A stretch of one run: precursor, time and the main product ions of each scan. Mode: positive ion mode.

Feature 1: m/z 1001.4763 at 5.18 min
masses = [85.1028, 130.0913, 135.1173, 145.0469, 202.0856, 244.1382, 287.0207, 331.2857, 345.1299, 388.9976, 398.2168, 405.0242, 509.2232, 511.8072, 539.5504, 542.4179, 548.9950, 600.4111, 607.1617, 640.8527, 687.6099, 689.2158, 722.6454, 724.0246, 734.2302, 777.2430, 793.0343, 799.6641, 818.0647, 834.1285, 834.1912, 864.1242, 937.5857, 949.2890, 996.4106, 1001.4692]
heights = [10, 11, 9, 11, 12, 12, 9, 7, 9, 10, 8, 11, 8, 8, 11, 11, 8, 8, 9, 8, 9, 10, 8, 8, 12, 10, 11, 10, 8, 10, 10, 8, 11, 11, 8, 100]

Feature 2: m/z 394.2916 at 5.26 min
masses = [83.0866, 85.0272, 94.0026, 100.9707, 109.0635, 109.0984, 133.0906, 136.9085, 144.0998, 148.1037, 154.9385, 158.0117, 181.0986, 183.1159, 197.0121, 215.0255, 237.0286, 246.0871, 247.1333, 247.9078, 257.1608, 264.2690, 283.1059, 329.2194, 337.1112, 338.8124, 343.1255, 348.8768, 349.0040, 373.0218, 373.9606, 375.0042, 375.9577, 387.1719, 392.2786, 394.2934]
heights = [6, 27, 5, 8, 8, 6, 6, 6, 7, 6, 10, 6, 7, 5, 8, 10, 8, 6, 7, 9, 7, 7, 6, 8, 7, 8, 6, 7, 7, 8, 6, 8, 7, 8, 12, 100]

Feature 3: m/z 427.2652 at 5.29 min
masses = [81.0700, 97.1041, 130.0864, 133.0998, 149.0137, 149.0598, 152.9878, 172.9829, 179.0385, 203.1634, 211.2087, 223.0845, 225.0600, 231.0196, 252.9998, 254.1975, 267.2133, 281.9263, 285.2429, 286.2486, 293.0297, 300.8376, 304.2358, 313.1969, 314.2083, 340.2162, 347.6803, 365.1894, 367.0502, 371.1238, 388.2153, 405.8027, 407.0857, 408.2439, 410.2689, 427.2682]
heights = [7, 15, 5, 5, 7, 11, 5, 9, 6, 7, 12, 5, 7, 4, 6, 6, 6, 5, 100, 11, 5, 5, 4, 5, 7, 6, 13, 5, 8, 6, 5, 6, 5, 14, 6, 17]

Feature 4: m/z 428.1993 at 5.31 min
masses = [110.9748, 113.1291, 116.0509, 125.1328, 130.0279, 144.1011, 177.0083, 194.0145, 215.0220, 215.1428, 217.0697, 228.0583, 230.2201, 239.9301, 254.2493, 260.7711, 285.2412, 286.2451, 291.0427, 301.1163, 313.1519, 333.9237, 347.1685, 348.2357, 357.9286, 357.9916, 366.2151, 367.2144, 382.3305, 391.3971, 394.0351, 402.9289, 408.2488, 420.2305, 426.2683, 428.1986]
heights = [8, 7, 14, 7, 6, 9, 13, 7, 6, 7, 6, 8, 7, 9, 10, 9, 100, 36, 8, 6, 8, 8, 12, 8, 10, 11, 11, 8, 9, 7, 12, 7, 15, 7, 40, 62]

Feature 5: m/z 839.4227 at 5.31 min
masses = [154.0428, 163.0589, 199.1205, 203.0230, 203.0521, 209.9179, 253.1194, 282.0714, 299.2718, 310.7653, 343.3206, 373.0139, 377.9978, 426.2702, 428.7065, 460.2101, 461.1476, 467.1338, 528.1762, 547.9899, 562.1753, 563.8314, 565.1456, 580.4432, 584.6080, 601.1548, 605.5682, 623.0081, 641.2418, 669.2648, 677.4006, 680.0499, 687.3567, 728.9646, 762.8781, 839.4209]
heights = [7, 7, 9, 9, 7, 8, 8, 8, 8, 11, 7, 8, 9, 7, 7, 8, 8, 9, 11, 8, 8, 8, 11, 7, 8, 8, 8, 8, 12, 9, 8, 10, 7, 9, 7, 100]

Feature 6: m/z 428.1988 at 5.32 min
masses = [84.0816, 85.1006, 93.0728, 115.0373, 124.0777, 125.0182, 133.0691, 135.1050, 140.0657, 172.9016, 187.0254, 191.0401, 228.0159, 254.2483, 255.0378, 259.1559, 285.2455, 286.2493, 292.9937, 305.0926, 310.0455, 331.1053, 332.9028, 336.0315, 340.0884, 346.9597, 355.2356, 384.1518, 384.2032, 389.2363, 408.2608, 409.2407, 410.1616, 420.8993, 426.2601, 428.2009]
heights = [5, 8, 5, 5, 6, 5, 5, 8, 7, 5, 7, 11, 5, 16, 6, 8, 100, 14, 5, 5, 6, 5, 5, 7, 6, 5, 6, 7, 6, 7, 11, 5, 6, 6, 14, 43]

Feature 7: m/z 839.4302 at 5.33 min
masses = [89.0589, 149.0209, 195.0443, 271.9664, 278.8832, 288.0335, 320.8140, 328.0993, 367.6917, 398.3083, 428.2021, 429.7169, 445.0525, 452.2834, 467.1569, 484.0140, 484.6945, 486.1490, 512.1048, 514.9830, 523.1071, 525.0841, 527.1638, 536.3285, 545.4787, 570.0750, 576.9562, 646.0602, 655.0545, 658.6176, 677.3041, 680.7814, 724.4979, 754.4731, 817.8638, 839.4178]
heights = [7, 7, 7, 10, 12, 7, 7, 10, 8, 9, 9, 7, 7, 7, 8, 9, 7, 13, 11, 8, 11, 9, 8, 11, 7, 9, 7, 7, 9, 7, 7, 12, 9, 7, 8, 100]

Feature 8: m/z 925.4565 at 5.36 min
masses = [80.9540, 99.0460, 122.0605, 152.0684, 154.0260, 170.0810, 179.0151, 188.0929, 220.0374, 249.1161, 313.2731, 314.2777, 350.1447, 454.2878, 514.2806, 525.0777, 532.2557, 532.3044, 533.3081, 534.2980, 562.3162, 580.3204, 665.0333, 693.9571, 760.3987, 771.4468, 778.4032, 868.0428, 876.5941, 900.3392, 906.4486, 907.4532, 921.8024, 922.0193, 923.0056, 925.4626]
heights = [7, 7, 10, 21, 6, 6, 6, 7, 8, 6, 68, 17, 10, 7, 12, 8, 19, 100, 21, 10, 11, 9, 8, 6, 7, 9, 11, 7, 6, 7, 8, 6, 6, 17, 11, 75]

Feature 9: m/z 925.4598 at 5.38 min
masses = [122.0612, 140.0696, 152.0709, 170.0825, 186.1865, 188.0956, 194.2286, 220.0390, 240.2190, 276.0604, 294.0695, 313.2288, 313.2734, 314.2781, 323.1707, 350.1467, 454.2967, 470.1804, 496.1819, 514.2917, 532.1858, 532.2211, 532.3033, 533.3124, 534.3159, 544.2990, 562.3129, 564.3252, 577.3715, 603.5710, 742.3784, 778.4000, 906.4397, 907.4412, 922.0090, 925.4583]
heights = [4, 8, 12, 9, 5, 13, 5, 8, 6, 7, 10, 7, 95, 15, 6, 7, 6, 5, 5, 18, 5, 5, 100, 23, 6, 4, 21, 5, 5, 5, 9, 7, 15, 9, 15, 69]

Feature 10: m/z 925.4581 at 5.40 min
masses = [122.0604, 152.0695, 170.0792, 188.0930, 220.0423, 250.0516, 265.1654, 276.0407, 287.1785, 290.0717, 293.3571, 305.9790, 313.2711, 314.2773, 330.9033, 350.1467, 353.2142, 365.1970, 402.1065, 514.2815, 515.3035, 516.3173, 532.1982, 532.2473, 532.2972, 533.3192, 562.3353, 563.3372, 586.2405, 678.9617, 778.3887, 819.1135, 875.1022, 906.4490, 922.0024, 925.4583]
heights = [15, 11, 11, 22, 23, 14, 14, 12, 17, 14, 10, 11, 100, 52, 11, 19, 14, 11, 15, 34, 22, 12, 15, 15, 71, 29, 20, 18, 12, 11, 17, 14, 11, 16, 50, 43]

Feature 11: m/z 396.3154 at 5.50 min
masses = [85.0278, 93.0696, 97.1030, 107.0478, 125.1345, 145.0993, 156.0800, 161.0728, 179.0031, 181.0619, 189.1641, 191.1872, 209.0284, 209.8789, 213.0571, 222.0204, 239.1192, 252.2052, 264.9645, 285.1825, 291.9517, 305.0063, 314.9268, 317.1890, 321.1245, 337.1092, 337.2201, 354.1726, 355.1082, 357.0058, 357.0295, 379.3177, 381.3260, 384.2870, 394.2886, 396.3120]
heights = [32, 6, 6, 6, 7, 7, 6, 8, 5, 6, 6, 8, 6, 5, 9, 6, 10, 6, 5, 7, 5, 5, 7, 6, 8, 6, 6, 6, 6, 7, 7, 8, 6, 6, 20, 100]

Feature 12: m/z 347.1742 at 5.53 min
masses = [84.9600, 99.9883, 124.9935, 146.0262, 151.0779, 156.0329, 158.9954, 162.9930, 166.0884, 169.0286, 173.0339, 184.8867, 191.0398, 219.0176, 227.1217, 227.1638, 238.9294, 243.0234, 261.0348, 275.1494, 279.0335, 280.1086, 285.1750, 289.1130, 297.0429, 311.0702, 313.2693, 319.3955, 321.0569, 324.8925, 327.2497, 331.2149, 345.3056, 347.1734]
heights = [8, 9, 9, 6, 9, 22, 6, 8, 9, 6, 8, 5, 10, 6, 6, 10, 6, 6, 7, 14, 5, 7, 9, 10, 8, 7, 7, 10, 9, 6, 10, 7, 11, 100]

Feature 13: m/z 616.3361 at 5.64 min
masses = [122.0627, 178.9756, 188.0970, 189.0078, 204.9739, 243.9416, 245.9392, 247.9366, 251.9193, 254.9249, 265.9431, 267.9408, 269.9405, 271.9323, 274.9373, 287.9447, 288.9325, 292.9384, 308.9391, 311.9463, 313.2722, 314.2745, 330.9463, 331.9522, 351.9572, 393.9667, 413.9834, 415.9722, 455.9928, 475.9974, 477.9862, 532.3023, 533.2988, 540.0114, 613.3611, 616.3381]
heights = [40, 25, 33, 27, 28, 40, 84, 26, 23, 23, 30, 28, 34, 26, 36, 33, 43, 23, 28, 37, 100, 28, 25, 43, 40, 47, 78, 25, 24, 35, 28, 32, 52, 79, 40, 86]

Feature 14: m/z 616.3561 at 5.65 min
masses = [140.0692, 170.0841, 188.0941, 204.9740, 206.0976, 212.9174, 245.9359, 246.9216, 247.9321, 252.9314, 262.9382, 265.9460, 269.9347, 274.9327, 286.0496, 287.9478, 289.9483, 290.9237, 307.9474, 309.9503, 310.9869, 311.9480, 313.2773, 314.2807, 329.9605, 331.9551, 352.9532, 373.9619, 391.9711, 393.9753, 413.9800, 455.9916, 477.9879, 532.3065, 540.0079, 558.0333]
heights = [30, 36, 38, 36, 24, 59, 82, 72, 42, 41, 29, 34, 43, 51, 28, 42, 49, 56, 36, 46, 26, 41, 71, 29, 58, 100, 36, 27, 35, 94, 25, 68, 64, 77, 74, 40]

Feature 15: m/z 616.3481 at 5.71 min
masses = [167.9389, 168.0723, 168.1072, 185.9432, 188.0921, 212.9160, 213.9201, 232.9258, 243.9409, 245.9381, 247.9322, 265.9426, 267.9436, 269.9353, 274.9350, 285.9573, 287.9468, 309.9557, 313.2717, 329.9651, 331.9544, 351.9623, 371.9541, 393.9774, 450.5429, 455.9907, 475.9952, 477.9918, 514.2982, 532.3044, 540.0086, 558.0101, 580.3154, 598.3377, 613.3368, 616.3522]
heights = [27, 27, 31, 30, 58, 35, 42, 27, 48, 45, 57, 34, 57, 83, 72, 26, 68, 32, 95, 41, 75, 31, 28, 59, 28, 33, 94, 40, 30, 74, 64, 28, 30, 35, 34, 100]

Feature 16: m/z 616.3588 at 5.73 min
masses = [122.0622, 140.0682, 182.9709, 188.0954, 220.0323, 227.9242, 229.9236, 243.9451, 245.9396, 246.9200, 247.9366, 261.1760, 266.9368, 267.9394, 282.2801, 287.1378, 287.9497, 288.9313, 289.9418, 291.9369, 309.9546, 313.2749, 314.2755, 329.9655, 331.9482, 347.9641, 349.9630, 351.9598, 393.9716, 413.9772, 455.9940, 475.9942, 532.3110, 540.0053, 558.0190, 580.3279]
heights = [24, 31, 26, 27, 26, 25, 34, 49, 83, 36, 49, 25, 30, 46, 28, 25, 48, 44, 61, 40, 53, 100, 24, 26, 47, 30, 25, 68, 35, 56, 31, 29, 34, 77, 37, 39]

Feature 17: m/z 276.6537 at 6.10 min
masses = [81.0728, 86.0967, 112.9895, 113.0883, 124.9970, 136.9306, 148.9981, 149.0212, 154.9439, 159.0524, 179.0541, 179.0853, 184.0744, 198.9715, 201.0385, 208.0144, 210.9708, 213.9561, 235.1196, 239.0198, 254.9935, 258.0387, 259.1388, 267.8694, 268.1499, 269.9829, 270.9831, 274.0089]
heights = [24, 20, 23, 29, 31, 20, 33, 90, 24, 27, 31, 18, 100, 36, 32, 31, 19, 18, 19, 18, 20, 20, 35, 55, 27, 20, 60, 20]

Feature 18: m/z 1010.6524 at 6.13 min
masses = [104.1067, 146.9835, 313.2769, 459.2487, 460.2545, 515.3126, 518.3219, 519.3261]
heights = [20, 4, 11, 66, 12, 7, 100, 27]

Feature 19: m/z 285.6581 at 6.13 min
masses = [86.0964, 101.0247, 104.1087, 112.9901, 113.0588, 136.9299, 139.0070, 149.0148, 150.0343, 154.9446, 156.0380, 178.9437, 180.9609, 184.0722, 198.9663, 216.9811, 219.0273, 219.1026, 226.0135, 228.9752, 232.9717, 240.0295, 240.0984, 251.1927, 256.0961, 266.1443, 267.1212, 268.1445, 273.0191, 275.1482, 276.7176, 276.9805, 277.0111, 277.0672, 277.1645, 283.7956]
heights = [16, 20, 71, 49, 16, 19, 16, 15, 20, 34, 100, 14, 16, 49, 27, 32, 16, 21, 20, 34, 18, 31, 16, 24, 15, 74, 25, 22, 16, 57, 25, 19, 17, 19, 47, 16]

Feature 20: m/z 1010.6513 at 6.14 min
masses = [86.0971, 104.1077, 146.9833, 313.2715, 459.2485, 460.2546, 515.3214, 518.3218, 519.3247, 520.3258, 762.9772]
heights = [5, 17, 4, 6, 60, 14, 4, 100, 19, 6, 4]

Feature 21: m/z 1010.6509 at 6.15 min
masses = [104.1057, 146.9816, 313.2724, 459.2492, 460.2522, 515.3174, 518.3244, 519.3268, 520.3281, 762.9774]
heights = [22, 5, 8, 83, 9, 4, 100, 23, 4, 6]

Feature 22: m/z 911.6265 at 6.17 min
masses = [89.0602, 104.1048, 129.0646, 184.0388, 184.0757, 192.9534, 200.9560, 310.6832, 339.2897, 401.1666, 414.2046, 447.2870, 456.4132, 459.2090, 478.3211, 480.2944, 485.8895, 486.1687, 496.3372, 497.3462, 515.3087, 518.2542, 518.3289, 519.3239, 522.3042, 536.3342, 545.3121, 577.0615, 692.0455, 707.2825, 740.9064, 763.4988, 841.3301, 909.0061, 909.6881, 911.6269]
heights = [4, 10, 3, 4, 5, 3, 3, 4, 4, 4, 3, 4, 3, 3, 3, 3, 3, 3, 16, 5, 3, 3, 11, 5, 3, 3, 3, 4, 3, 4, 3, 3, 3, 4, 4, 100]

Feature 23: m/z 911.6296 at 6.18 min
masses = [104.1076, 118.0961, 173.0846, 184.0737, 186.0755, 212.9965, 215.9169, 289.1744, 314.2709, 317.0736, 318.6687, 341.3349, 413.6507, 454.2868, 455.2848, 459.2430, 466.2205, 473.1307, 493.2679, 496.3406, 497.3519, 500.1312, 502.2939, 518.2620, 518.3073, 665.1774, 670.8012, 681.2686, 701.2280, 763.9833, 809.6100, 881.9326, 906.8661, 908.7171, 909.4149, 911.6268]
heights = [19, 4, 2, 7, 3, 3, 3, 4, 3, 3, 4, 4, 4, 3, 3, 2, 3, 4, 3, 7, 4, 2, 4, 5, 13, 3, 3, 3, 4, 3, 3, 4, 3, 3, 4, 100]

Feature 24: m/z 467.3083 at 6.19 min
masses = [95.0895, 99.0819, 104.1069, 142.0251, 146.0291, 155.0123, 177.0372, 181.9621, 193.0654, 215.1226, 264.2984, 289.0373, 294.3117, 316.2862, 325.2714, 326.2679, 327.2907, 348.0919, 352.1663, 359.2565, 375.2518, 408.2175, 416.2097, 428.7604, 437.2692, 456.3163, 464.2892, 465.3026, 467.3145]
heights = [10, 8, 7, 7, 7, 7, 8, 8, 5, 6, 13, 7, 12, 7, 25, 10, 11, 11, 5, 9, 6, 6, 8, 6, 9, 6, 8, 8, 100]

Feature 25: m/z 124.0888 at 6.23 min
masses = [80.0539, 83.0643, 84.0424, 84.9484, 124.0872]
heights = [6, 4, 6, 10, 100]

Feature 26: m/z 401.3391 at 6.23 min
masses = [85.0281, 97.0993, 115.9619, 133.0623, 136.0954, 141.0167, 147.9462, 225.0001, 235.2023, 239.0896, 269.9998, 272.0906, 274.9287, 276.8142, 288.9227, 290.9147, 299.1618, 301.0569, 314.0713, 314.2675, 335.1200, 338.2085, 340.8539, 341.2340, 341.2721, 354.0242, 359.2176, 359.3339, 361.2114, 363.2912, 387.8313, 398.3319, 398.6619, 399.2555, 399.3036, 401.3447]
heights = [100, 7, 8, 9, 7, 7, 9, 7, 8, 8, 6, 7, 9, 8, 7, 7, 7, 7, 11, 7, 8, 7, 7, 9, 19, 7, 7, 9, 9, 9, 9, 7, 8, 13, 9, 89]

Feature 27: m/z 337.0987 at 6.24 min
masses = [82.0721, 97.1022, 104.1050, 121.0945, 136.9305, 185.0753, 201.0677, 217.9683, 255.1209, 276.3339, 278.2836, 291.0119, 313.0635, 334.2262, 335.1675]
heights = [57, 54, 69, 100, 69, 60, 49, 57, 54, 91, 46, 51, 94, 49, 46]

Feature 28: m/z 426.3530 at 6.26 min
masses = [85.0283, 104.1100, 124.0865, 133.1003, 254.7141, 286.1170, 298.0504, 299.3260, 349.7858, 359.1681, 398.1823, 424.0703, 424.3427, 426.3576]
heights = [27, 4, 4, 4, 5, 4, 4, 4, 5, 4, 6, 4, 100, 27]

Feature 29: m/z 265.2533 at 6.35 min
masses = [83.0806, 85.0639, 93.0705, 95.0862, 97.1010, 98.9640, 107.0874, 111.0803, 111.1164, 121.1018, 123.1157, 131.0005, 135.1142, 136.9321, 149.1310, 151.1497, 163.1459, 165.1596, 167.1832, 169.1034, 177.0184, 178.1638, 181.1485, 184.0730, 190.8625, 208.0410, 215.0475, 220.0050, 220.9009, 245.0985, 247.2397, 248.2451, 254.9850, 259.1295, 261.0780, 265.2549]
heights = [8, 7, 20, 11, 19, 8, 8, 12, 8, 15, 6, 8, 19, 7, 6, 17, 8, 7, 15, 9, 7, 8, 7, 8, 6, 7, 13, 11, 7, 8, 17, 7, 6, 10, 7, 100]

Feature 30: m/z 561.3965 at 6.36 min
masses = [140.0649, 156.0765, 169.0261, 189.1089, 234.1487, 249.0544, 274.1495, 275.1146, 289.9381, 326.6653, 333.2200, 353.3074, 383.1793, 391.0336, 414.3088, 422.9959, 435.1905, 462.8417, 463.2288, 470.3231, 476.2234, 477.2297, 482.1163, 492.4827, 493.2293, 496.3430, 498.2469, 515.2290, 517.0305, 538.0428, 555.6783, 558.4150, 559.5115, 561.4012]
heights = [4, 5, 4, 3, 4, 4, 3, 4, 4, 4, 4, 3, 5, 3, 4, 3, 3, 3, 3, 4, 3, 3, 3, 3, 5, 3, 3, 3, 4, 3, 4, 4, 4, 100]

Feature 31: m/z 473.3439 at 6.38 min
masses = [117.0912, 131.0818, 175.1366, 177.1018, 184.0722, 190.9695, 231.1441, 257.1100, 263.0706, 283.1928, 299.2566, 300.2666, 323.0933, 328.6740, 330.2037, 338.3461, 352.0796, 353.0243, 373.6682, 373.8796, 378.1800, 386.0055, 397.9889, 413.9227, 417.1862, 429.9425, 433.1836, 433.2385, 455.0099, 470.3339, 473.3431]
heights = [4, 6, 7, 4, 4, 6, 4, 4, 5, 4, 12, 4, 4, 8, 4, 3, 5, 4, 6, 5, 4, 3, 5, 3, 4, 4, 4, 13, 7, 3, 100]

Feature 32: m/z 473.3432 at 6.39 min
masses = [87.0426, 99.9891, 112.0477, 117.0929, 175.0587, 175.1233, 213.1159, 221.0336, 233.0788, 233.1140, 237.2248, 291.2276, 299.2641, 300.2687, 303.1770, 303.9782, 313.2756, 325.2484, 331.2195, 346.2775, 357.2580, 363.1766, 375.2557, 388.8429, 408.3124, 415.2135, 425.0779, 433.2325, 434.3302, 441.2743, 449.0284, 453.0176, 469.1536, 471.2676, 473.3449]
heights = [14, 4, 5, 7, 4, 11, 5, 8, 4, 8, 6, 9, 13, 5, 7, 8, 7, 6, 8, 5, 5, 6, 4, 5, 5, 10, 5, 10, 8, 7, 5, 8, 5, 5, 100]

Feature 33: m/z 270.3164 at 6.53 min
masses = [85.1059, 97.1024, 118.9262, 142.0430, 148.0927, 188.0622, 189.1249, 201.9768, 215.0943, 231.1364, 241.1307, 247.0906, 270.3128]
heights = [4, 5, 7, 9, 7, 5, 5, 6, 5, 4, 6, 5, 100]

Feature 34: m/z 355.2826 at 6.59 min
masses = [75.0206, 77.0036, 117.0761, 143.0135, 184.0735, 210.1304, 226.2230, 305.2140, 310.3237, 313.2910, 316.1656, 331.3043, 351.7966, 353.1950, 353.2667, 355.2824]
heights = [8, 7, 8, 7, 8, 11, 11, 9, 10, 7, 11, 6, 7, 6, 7, 100]

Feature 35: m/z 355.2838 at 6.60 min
masses = [75.0252, 86.0945, 90.9794, 119.0839, 120.0097, 135.1209, 145.0765, 149.0928, 175.1110, 180.1480, 203.1851, 218.9835, 230.1280, 232.9060, 238.1062, 243.1305, 243.2268, 254.0061, 331.2111, 331.2964, 331.8994, 332.3055, 333.2904, 335.2211, 344.0355, 349.3091, 353.3474, 355.2826]
heights = [5, 7, 9, 7, 6, 7, 6, 6, 5, 6, 5, 5, 5, 4, 4, 13, 4, 5, 4, 6, 5, 4, 5, 13, 5, 7, 5, 100]

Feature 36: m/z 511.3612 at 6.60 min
masses = [104.1075, 107.0900, 122.0976, 124.9999, 126.0078, 142.0258, 155.0129, 161.1353, 175.1332, 177.1135, 184.0410, 184.0739, 185.0722, 197.9873, 265.0079, 300.0936, 327.2001, 337.2710, 338.2859, 366.7563, 369.3452, 369.3581, 492.3492, 509.4022, 511.3616]
heights = [37, 5, 4, 21, 5, 14, 13, 9, 5, 5, 6, 100, 6, 4, 5, 4, 5, 10, 7, 5, 7, 7, 13, 5, 32]

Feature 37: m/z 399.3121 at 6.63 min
masses = [85.0284, 86.0321, 133.0632, 151.0772, 167.0691, 216.9312, 235.1653, 241.0740, 251.0506, 269.1644, 296.2896, 299.1536, 309.0800, 313.0006, 340.2107, 341.2688, 353.0294, 355.1841, 376.7285, 377.0020, 380.4322, 388.7796, 399.3081]
heights = [18, 3, 3, 2, 2, 2, 2, 4, 2, 3, 2, 3, 2, 2, 2, 7, 3, 3, 2, 3, 2, 3, 100]

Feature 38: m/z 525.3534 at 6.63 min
masses = [81.0319, 104.1044, 106.0509, 133.0910, 148.9908, 175.1380, 184.0785, 185.0708, 201.1614, 215.1490, 244.1591, 247.1308, 273.1838, 288.8847, 291.2241, 323.2785, 327.2036, 337.2740, 339.2923, 341.2999, 342.3075, 343.3083, 352.2041, 368.9456, 373.2186, 376.8224, 384.2161, 421.2776, 422.2647, 468.2229, 487.0844, 508.3241, 509.4214, 522.3549, 523.3569, 525.3492]
heights = [4, 4, 17, 4, 5, 5, 13, 3, 3, 5, 4, 4, 3, 5, 5, 4, 11, 4, 4, 15, 10, 7, 4, 3, 4, 3, 3, 10, 4, 4, 4, 4, 5, 15, 4, 100]

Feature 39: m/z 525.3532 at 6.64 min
masses = [81.0326, 89.0591, 104.1086, 105.1104, 106.0518, 109.0931, 117.0926, 171.0990, 184.0780, 186.1253, 191.0886, 215.1340, 233.1596, 249.2643, 254.1041, 260.0019, 273.1696, 281.9029, 319.1689, 337.2702, 338.1063, 339.2914, 341.3036, 342.3093, 345.2419, 367.2145, 386.9706, 421.2238, 421.2795, 508.3076, 509.4011, 522.3094, 522.3564, 523.2890, 523.3629, 525.3535]
heights = [7, 6, 12, 4, 4, 4, 15, 4, 27, 4, 4, 5, 5, 4, 4, 4, 5, 6, 4, 8, 4, 5, 31, 5, 4, 4, 4, 4, 9, 8, 5, 4, 15, 5, 9, 100]

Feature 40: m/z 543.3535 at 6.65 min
masses = [104.1074, 116.0688, 137.1345, 161.1144, 167.9778, 172.9528, 186.1034, 215.9531, 262.9248, 263.9497, 311.1937, 312.2964, 337.2130, 338.0143, 338.2092, 359.2174, 393.2428, 429.0700, 439.1423, 447.9337, 467.2238, 479.3307, 482.2684, 482.8132, 483.3033, 485.2076, 498.8635, 500.2141, 501.2215, 502.2559, 506.3641, 510.3536, 540.2095, 541.2037, 541.3375, 543.3518]
heights = [6, 6, 6, 9, 6, 14, 6, 7, 8, 7, 7, 9, 6, 6, 9, 11, 5, 6, 8, 6, 9, 9, 6, 6, 7, 6, 5, 8, 6, 7, 7, 7, 6, 7, 6, 100]

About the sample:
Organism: Homo sapiens
Mass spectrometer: impact
Study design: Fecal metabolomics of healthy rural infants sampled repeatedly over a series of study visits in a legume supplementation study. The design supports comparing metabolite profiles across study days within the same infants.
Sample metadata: material: feces; method: C18 reverse phase, ESI positive, Maxis Impact HD; clinical group: healthy; extract: ethanol-water (9:1); time: day 2
Project: Malawi Legume Study
